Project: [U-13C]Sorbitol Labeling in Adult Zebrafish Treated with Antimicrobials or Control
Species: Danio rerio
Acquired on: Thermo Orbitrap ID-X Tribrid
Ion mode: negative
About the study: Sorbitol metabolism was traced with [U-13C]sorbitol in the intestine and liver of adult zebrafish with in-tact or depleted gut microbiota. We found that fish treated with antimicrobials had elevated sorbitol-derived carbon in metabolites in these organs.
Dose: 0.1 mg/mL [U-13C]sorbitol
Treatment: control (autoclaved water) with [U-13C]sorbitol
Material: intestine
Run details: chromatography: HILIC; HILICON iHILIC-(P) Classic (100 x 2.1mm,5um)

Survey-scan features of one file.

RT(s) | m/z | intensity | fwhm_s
118 | 94.981 | 2.6e4 | 5
118 | 531.519 | 2.0e4 | 3
118 | 101.024 | 1.6e4 | 4
118 | 147.946 | 1.1e4 | 5
118 | 121.029 | 1.0e4 | 25
118 | 80.917 | 9.5e3 | 3
119 | 532.334 | 5.9e4 | 4
119 | 500.285 | 5.4e4 | 10
119 | 105.970 | 2.4e4 | 13
119 | 112.999 | 1.7e4 | 4
119 | 547.322 | 1.7e4 | 5
119 | 528.272 | 1.6e4 | 4
119 | 131.035 | 1.3e4 | 5
119 | 80.975 | 1.1e4 | 3
119 | 302.143 | 1.0e4 | 3
119 | 346.170 | 8.8e3 | 4
119 | 532.326 | 1.4e5 | 6
119 | 613.303 | 5.8e4 | 21
119 | 531.523 | 2.9e4 | 13
119 | 180.033 | 2.7e4 | 6
119 | 378.232 | 2.3e4 | 10
119 | 185.082 | 2.0e4 | 5
119 | 348.185 | 1.8e4 | 3
119 | 384.149 | 1.6e4 | 5
119 | 433.236 | 1.2e4 | 9
120 | 516.291 | 1.0e5 | 15
120 | 502.293 | 2.3e4 | 4
120 | 130.944 | 1.9e4 | 19
120 | 499.309 | 1.8e4 | 6
120 | 280.086 | 1.3e4 | 6
120 | 435.252 | 1.3e4 | 6
120 | 96.960 | 9.6e3 | 6
120 | 548.298 | 1.1e5 | 15
120 | 531.256 | 8.2e4 | 16
120 | 437.267 | 6.4e4 | 16
120 | 117.056 | 5.7e4 | 22
120 | 517.301 | 4.8e4 | 5
120 | 500.295 | 4.5e4 | 5
120 | 130.059 | 2.2e4 | 8
120 | 458.221 | 2.2e4 | 14
120 | 146.025 | 1.8e4 | 20
120 | 266.588 | 5.7e4 | 10
120 | 133.077 | 4.4e4 | 18
120 | 501.290 | 3.2e4 | 3
120 | 163.040 | 2.4e4 | 7
120 | 599.320 | 2.0e4 | 6
120 | 118.993 | 2.0e4 | 15
120 | 156.998 | 1.7e4 | 4
120 | 454.227 | 1.6e4 | 11
120 | 284.267 | 1.4e4 | 4
120 | 159.066 | 1.2e4 | 3
120 | 117.019 | 1.0e4 | 3
121 | 524.300 | 1.5e5 | 17
121 | 330.138 | 1.1e5 | 21
121 | 174.987 | 4.6e4 | 5
121 | 360.149 | 4.3e4 | 18
121 | 500.296 | 4.0e4 | 7
121 | 496.267 | 3.5e4 | 8
121 | 328.122 | 2.9e4 | 14
121 | 121.031 | 2.3e4 | 5
121 | 175.061 | 1.6e4 | 7
121 | 342.138 | 1.5e4 | 4
121 | 409.236 | 8.5e4 | 17
121 | 530.781 | 2.3e4 | 9
121 | 494.326 | 1.8e4 | 10
122 | 531.263 | 1.2e5 | 15
122 | 132.951 | 5.2e4 | 15
122 | 531.357 | 4.3e4 | 13
122 | 180.030 | 2.3e4 | 14
122 | 346.133 | 1.7e4 | 4
122 | 531.344 | 8.3e4 | 19
122 | 527.269 | 6.7e4 | 17
122 | 397.187 | 5.0e4 | 17
122 | 242.049 | 3.6e4 | 4
122 | 256.065 | 2.6e4 | 12
122 | 549.301 | 2.0e4 | 3
122 | 301.111 | 1.5e4 | 5
122 | 414.195 | 1.1e4 | 2
122 | 532.334 | 7.8e4 | 13
122 | 531.249 | 6.4e4 | 12
122 | 78.959 | 4.5e4 | 7
122 | 530.910 | 2.9e4 | 10
122 | 506.324 | 2.4e4 | 6
122 | 412.180 | 1.7e4 | 16
123 | 206.997 | 3.4e4 | 7
123 | 100.933 | 3.1e4 | 4
123 | 512.268 | 3.1e4 | 14
123 | 312.172 | 2.1e4 | 13
123 | 390.195 | 2.1e4 | 11
123 | 410.239 | 1.7e4 | 13
123 | 394.227 | 1.6e4 | 8
123 | 80.975 | 1.6e4 | 4
123 | 516.280 | 9.3e4 | 17
123 | 283.264 | 7.7e4 | 29
123 | 173.424 | 6.4e4 | 6
123 | 546.282 | 3.1e4 | 6
123 | 532.354 | 2.9e4 | 4
123 | 531.220 | 2.8e4 | 4
123 | 133.326 | 1.6e4 | 14
123 | 531.430 | 1.5e4 | 4
123 | 96.960 | 1.2e4 | 2
124 | 120.038 | 5.6e4 | 12
124 | 187.097 | 3.6e4 | 12
124 | 496.273 | 2.8e4 | 3
124 | 147.030 | 1.9e4 | 18
124 | 171.066 | 1.3e4 | 15
124 | 259.064 | 4.7e4 | 14
124 | 427.180 | 2.5e4 | 10
124 | 121.039 | 1.7e4 | 9
124 | 462.300 | 1.4e4 | 5
124 | 217.003 | 6.4e4 | 14
124 | 531.351 | 6.3e4 | 11
124 | 297.153 | 4.1e4 | 14
124 | 559.293 | 3.6e4 | 13
124 | 501.289 | 2.7e4 | 3
124 | 531.075 | 2.6e4 | 5
124 | 277.021 | 2.2e4 | 11
124 | 408.206 | 2.0e4 | 12
124 | 561.309 | 1.6e4 | 3
124 | 315.011 | 1.1e4 | 3
125 | 515.268 | 5.1e4 | 9
125 | 500.296 | 3.9e4 | 3
125 | 119.037 | 3.7e4 | 2
125 | 142.020 | 1.1e4 | 13
125 | 438.195 | 1.1e4 | 2
125 | 376.143 | 5.8e4 | 14
125 | 248.973 | 5.6e4 | 18
125 | 131.035 | 2.3e4 | 11
125 | 117.929 | 2.2e4 | 4
125 | 289.050 | 1.7e4 | 8
125 | 378.196 | 1.7e4 | 6
125 | 530.856 | 1.7e4 | 3
125 | 349.002 | 1.6e4 | 4
125 | 334.133 | 1.4e4 | 9
125 | 115.076 | 1.4e4 | 8
126 | 518.288 | 5.4e4 | 14
126 | 531.690 | 2.4e4 | 11
126 | 362.128 | 1.9e4 | 10
126 | 121.030 | 1.3e4 | 3
126 | 348.185 | 1.3e4 | 4
126 | 531.242 | 3.7e4 | 9
126 | 220.065 | 3.2e4 | 4
126 | 531.231 | 2.7e4 | 6
126 | 264.091 | 2.0e4 | 6
126 | 531.817 | 1.9e4 | 17
126 | 378.159 | 1.7e4 | 17
126 | 438.271 | 1.6e4 | 20
126 | 95.951 | 1.5e4 | 10
126 | 528.275 | 1.4e4 | 6
126 | 291.037 | 1.1e4 | 4
126 | 531.337 | 1.4e5 | 18
126 | 790.539 | 2.6e4 | 10
126 | 159.066 | 2.0e4 | 11
126 | 234.080 | 1.6e4 | 14
126 | 238.075 | 1.5e4 | 3
126 | 398.190 | 1.4e4 | 3
126 | 211.061 | 1.3e4 | 3
127 | 290.107 | 3.5e4 | 11
127 | 377.147 | 1.4e4 | 3
127 | 746.513 | 1.3e4 | 4
127 | 476.278 | 4.8e4 | 14
127 | 256.236 | 3.0e4 | 9
127 | 83.025 | 2.0e4 | 11
128 | 531.393 | 2.5e4 | 3
128 | 293.016 | 2.0e4 | 13
128 | 280.086 | 1.4e4 | 7
128 | 94.990 | 1.1e4 | 3
128 | 117.019 | 1.1e4 | 3
128 | 762.508 | 6.6e4 | 11
128 | 546.284 | 1.9e4 | 9
129 | 342.138 | 1.9e4 | 8
129 | 79.957 | 1.4e4 | 15
129 | 171.102 | 2.7e4 | 12
129 | 536.303 | 2.2e4 | 17
129 | 131.071 | 1.9e4 | 4
129 | 549.301 | 1.4e4 | 7
129 | 179.046 | 1.3e4 | 8
129 | 227.128 | 1.2e4 | 8
129 | 320.153 | 1.0e4 | 4
129 | 199.170 | 9.4e3 | 3
129 | 145.087 | 9.4e3 | 5
130 | 339.200 | 4.3e4 | 15
130 | 535.312 | 3.4e4 | 12
130 | 763.511 | 3.0e4 | 8
130 | 258.044 | 2.3e4 | 12
130 | 531.174 | 1.7e4 | 7
130 | 173.995 | 1.1e5 | 10
130 | 173.082 | 1.4e4 | 6
130 | 201.025 | 1.3e4 | 2
130 | 239.139 | 9.1e3 | 3
130 | 137.024 | 7.1e3 | 6
131 | 143.071 | 2.6e4 | 3
131 | 531.078 | 2.2e4 | 8
131 | 742.539 | 1.1e4 | 2
131 | 167.071 | 8.7e3 | 3
131 | 288.055 | 2.5e4 | 5
131 | 714.507 | 2.2e4 | 5
131 | 99.926 | 1.3e4 | 6
131 | 531.205 | 1.2e4 | 3
131 | 135.945 | 1.1e4 | 6
131 | 324.022 | 1.0e4 | 4
132 | 293.176 | 9.0e4 | 22
132 | 531.350 | 5.5e4 | 8
132 | 479.277 | 2.1e4 | 13
132 | 87.009 | 1.8e4 | 6
132 | 365.106 | 1.6e4 | 6
132 | 227.201 | 1.1e4 | 6
132 | 156.001 | 2.2e4 | 11
132 | 295.191 | 1.8e4 | 8
132 | 171.139 | 1.6e4 | 7
132 | 368.153 | 1.3e4 | 9
132 | 365.183 | 1.1e4 | 3
132 | 527.305 | 1.4e5 | 7
132 | 162.982 | 4.9e4 | 10
132 | 417.322 | 2.2e4 | 5
132 | 185.082 | 1.6e4 | 5
132 | 531.186 | 1.5e4 | 3
132 | 738.506 | 1.2e4 | 4
132 | 408.206 | 1.1e4 | 2
132 | 318.138 | 1.0e4 | 4
133 | 128.035 | 1.6e4 | 3
133 | 506.324 | 1.5e4 | 7
133 | 75.009 | 1.4e4 | 7
133 | 494.326 | 1.4e4 | 3
133 | 115.076 | 1.0e4 | 2
133 | 298.156 | 7.9e3 | 5
133 | 240.969 | 1.6e4 | 5
133 | 736.493 | 1.4e4 | 5
133 | 201.025 | 1.0e4 | 2
134 | 93.034 | 3.8e4 | 14
134 | 389.291 | 2.6e4 | 9
134 | 247.044 | 2.4e4 | 5
134 | 73.029 | 2.2e4 | 7
134 | 96.970 | 2.0e4 | 5
134 | 173.991 | 1.8e4 | 5
134 | 151.043 | 5.6e4 | 10
134 | 528.308 | 4.2e4 | 7
134 | 180.033 | 2.1e4 | 2
134 | 121.031 | 1.5e4 | 5
134 | 243.009 | 3.0e4 | 11
134 | 117.929 | 2.2e4 | 3
134 | 265.148 | 2.2e4 | 13
134 | 531.372 | 1.8e4 | 5
135 | 336.148 | 5.1e4 | 2
135 | 163.040 | 1.9e4 | 9
135 | 294.179 | 1.8e4 | 2
135 | 156.991 | 1.7e4 | 9
135 | 614.306 | 1.5e4 | 2
135 | 173.118 | 1.4e4 | 6
135 | 203.002 | 6.6e4 | 5
135 | 529.321 | 5.8e4 | 6
135 | 162.982 | 4.7e4 | 2
135 | 157.087 | 2.8e4 | 3
135 | 284.267 | 1.8e4 | 11
135 | 348.148 | 1.2e4 | 6
135 | 363.017 | 1.0e4 | 2
135 | 233.154 | 9.2e3 | 3
135 | 80.975 | 8.3e3 | 5
136 | 68.996 | 1.0e5 | 3
136 | 277.122 | 3.1e4 | 2
136 | 112.051 | 2.9e4 | 2
136 | 414.195 | 2.0e4 | 1
136 | 88.004 | 1.9e4 | 2
136 | 340.118 | 1.8e4 | 2
136 | 326.187 | 1.8e4 | 2
136 | 412.179 | 1.8e4 | 2
136 | 114.934 | 1.3e4 | 2
136 | 293.070 | 1.2e4 | 4
136 | 253.216 | 8.7e3 | 3
139 | 202.079 | 2.0e4 | 17
140 | 356.103 | 5.6e4 | 2
140 | 131.071 | 5.0e4 | 1
140 | 143.071 | 4.1e4 | 5
140 | 187.097 | 8.8e4 | 4
140 | 507.328 | 2.7e4 | 2
140 | 438.299 | 2.6e4 | 3
141 | 241.083 | 2.5e4 | 2
141 | 500.297 | 2.4e4 | 2
141 | 526.306 | 2.3e4 | 4
141 | 578.347 | 2.1e4 | 3
141 | 263.003 | 2.0e4 | 3
141 | 243.171 | 1.6e4 | 4
141 | 147.012 | 1.2e4 | 2
141 | 228.033 | 5.2e4 | 6
141 | 580.362 | 3.9e4 | 5
141 | 510.284 | 1.9e4 | 4
141 | 173.082 | 1.9e4 | 4
141 | 124.052 | 1.8e4 | 4
141 | 381.192 | 9.5e3 | 2
141 | 268.031 | 7.8e3 | 3
142 | 185.082 | 4.3e4 | 5
142 | 327.233 | 3.7e4 | 11
142 | 556.353 | 1.7e4 | 4
142 | 335.125 | 1.5e4 | 4
142 | 242.176 | 1.0e4 | 6
142 | 460.183 | 9.0e3 | 3
142 | 496.268 | 1.0e5 | 5
142 | 613.303 | 2.5e4 | 7
142 | 330.138 | 1.8e4 | 5
142 | 116.928 | 1.5e4 | 10
142 | 165.055 | 9.0e3 | 3
142 | 361.132 | 7.1e3 | 4
142 | 154.087 | 5.3e3 | 7
143 | 279.233 | 1.9e4 | 12
143 | 112.052 | 1.6e4 | 7
143 | 412.180 | 1.6e4 | 3
143 | 132.868 | 1.3e4 | 3
143 | 143.035 | 1.2e4 | 3
143 | 227.202 | 1.1e4 | 4
143 | 121.039 | 9.9e3 | 14
143 | 336.149 | 8.6e3 | 3
143 | 508.342 | 8.5e3 | 5
143 | 173.118 | 8.0e3 | 3
143 | 220.064 | 6.3e3 | 5
143 | 88.004 | 4.9e3 | 10
143 | 114.020 | 1.8e4 | 2
143 | 195.066 | 1.7e4 | 5
143 | 248.973 | 1.5e4 | 21
143 | 504.311 | 1.5e4 | 3
143 | 244.028 | 9.8e3 | 5
143 | 267.080 | 5.7e3 | 5
143 | 115.040 | 1.0e5 | 4
143 | 159.102 | 1.4e4 | 5
143 | 264.091 | 1.1e4 | 10
143 | 206.082 | 9.2e3 | 5
143 | 355.060 | 9.0e3 | 3
143 | 241.012 | 6.5e3 | 7
144 | 123.902 | 4.2e4 | 7
144 | 531.249 | 1.8e4 | 3
144 | 243.009 | 1.8e4 | 3
144 | 88.040 | 8.7e3 | 5
144 | 121.041 | 7.1e3 | 5
144 | 214.018 | 6.4e3 | 3
144 | 217.017 | 6.2e3 | 6
144 | 536.305 | 5.0e3 | 3
144 | 501.290 | 5.2e3 | 3
145 | 339.065 | 3.4e4 | 5
145 | 335.038 | 2.8e4 | 5
145 | 145.050 | 1.9e4 | 13
145 | 463.235 | 8.4e3 | 4
145 | 159.102 | 8.2e3 | 4
145 | 124.040 | 7.6e3 | 6
145 | 297.170 | 5.3e3 | 3
145 | 179.046 | 4.7e3 | 6
145 | 158.939 | 4.5e3 | 7
145 | 402.159 | 4.4e3 | 6
145 | 330.203 | 1.4e4 | 11
145 | 171.139 | 7.5e3 | 7
145 | 233.154 | 6.7e3 | 13
145 | 341.081 | 6.7e3 | 4
145 | 134.865 | 6.5e3 | 6
145 | 325.184 | 6.3e3 | 6
145 | 418.326 | 3.9e3 | 6
146 | 293.176 | 2.4e4 | 18
146 | 479.278 | 7.0e3 | 7
146 | 199.170 | 5.5e3 | 5
146 | 335.124 | 4.3e3 | 2
146 | 282.252 | 4.2e3 | 7
146 | 444.199 | 4.2e3 | 8
146 | 114.056 | 4.0e3 | 4
146 | 225.069 | 9.4e3 | 6
146 | 130.673 | 8.9e3 | 6
146 | 350.128 | 8.5e3 | 7
146 | 128.824 | 5.0e3 | 6
146 | 113.024 | 4.7e3 | 7
146 | 380.175 | 4.6e3 | 11
146 | 441.224 | 4.5e3 | 6
146 | 253.217 | 4.0e3 | 8
146 | 370.170 | 3.8e3 | 6
147 | 229.155 | 2.4e4 | 7
147 | 247.028 | 2.1e4 | 5
147 | 128.571 | 1.4e4 | 6
147 | 364.188 | 9.7e3 | 7
147 | 614.306 | 6.8e3 | 4
147 | 479.338 | 6.7e3 | 7
147 | 175.097 | 4.7e3 | 7
147 | 241.083 | 4.3e3 | 5
147 | 126.031 | 3.9e3 | 7
147 | 157.123 | 6.1e4 | 23
147 | 389.291 | 1.3e4 | 11
147 | 295.191 | 8.7e3 | 8
147 | 128.822 | 5.0e3 | 7
147 | 358.296 | 4.9e3 | 2
147 | 149.944 | 4.3e3 | 7
148 | 281.575 | 1.3e4 | 4
148 | 220.028 | 1.2e4 | 5
148 | 96.969 | 8.3e3 | 11
148 | 194.049 | 6.7e3 | 3
148 | 75.009 | 4.8e3 | 13
148 | 147.030 | 4.6e3 | 8
148 | 128.573 | 1.3e4 | 8
148 | 193.087 | 1.3e4 | 8
148 | 321.040 | 8.3e3 | 5
148 | 210.040 | 8.2e3 | 6
148 | 201.113 | 7.0e3 | 3
148 | 179.035 | 6.6e3 | 4
148 | 408.185 | 6.5e3 | 3
148 | 263.013 | 2.0e4 | 5
148 | 171.066 | 1.5e4 | 9
148 | 314.209 | 1.3e4 | 7
